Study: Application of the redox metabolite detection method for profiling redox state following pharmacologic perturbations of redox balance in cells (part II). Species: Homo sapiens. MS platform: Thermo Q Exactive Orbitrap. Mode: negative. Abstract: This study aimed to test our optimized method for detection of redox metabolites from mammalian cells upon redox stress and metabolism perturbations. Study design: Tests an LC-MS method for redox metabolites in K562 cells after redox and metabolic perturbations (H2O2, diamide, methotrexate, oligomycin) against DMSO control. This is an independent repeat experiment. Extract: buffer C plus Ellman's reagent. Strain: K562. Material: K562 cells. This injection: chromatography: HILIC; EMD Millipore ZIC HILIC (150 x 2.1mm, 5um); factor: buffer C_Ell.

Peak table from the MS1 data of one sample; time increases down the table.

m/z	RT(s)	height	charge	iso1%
250.145	324	1.2e5	-	-
585.981	324	1.0e5	-	-
384.976	326	9.4e5	1	19
782.951	326	2.3e5	-	-
770.962	326	2.0e5	-	-
333.020	326	1.9e5	-	-
278.021	326	1.2e5	-	-
258.000	326	1.2e5	-	-
235.171	326	1.1e5	-	-
223.029	326	1.1e5	-	-
228.205	326	1.0e5	-	-
242.176	326	9.3e4	-	-
574.081	326	9.1e4	-	-
235.134	326	8.2e4	-	-
593.979	327	3.0e5	-	-
553.005	328	1.1e6	1	25
89.002	328	6.6e5	-	-
263.041	328	5.5e5	-	-
257.089	328	5.4e5	1	4
89.019	328	4.7e5	-	-
245.030	328	2.6e5	-	-
588.991	328	1.3e5	-	-
277.996	328	1.3e5	-	-
380.987	328	1.2e5	-	-
337.013	328	1.1e5	-	-
288.918	328	8.2e4	-	-
417.951	329	2.3e5	-	-
362.975	329	8.5e4	-	-
325.185	330	6.7e5	-	-
129.092	330	2.8e5	-	-
424.968	330	2.4e5	-	-
299.035	330	2.3e5	-	-
351.012	330	2.2e5	-	-
336.021	330	2.1e5	-	-
427.941	330	1.5e5	-	-
239.140	330	1.5e5	-	-
88.909	330	1.4e5	-	-
319.598	330	1.4e5	-	-
582.020	330	1.2e5	-	-
258.079	330	1.2e5	-	-
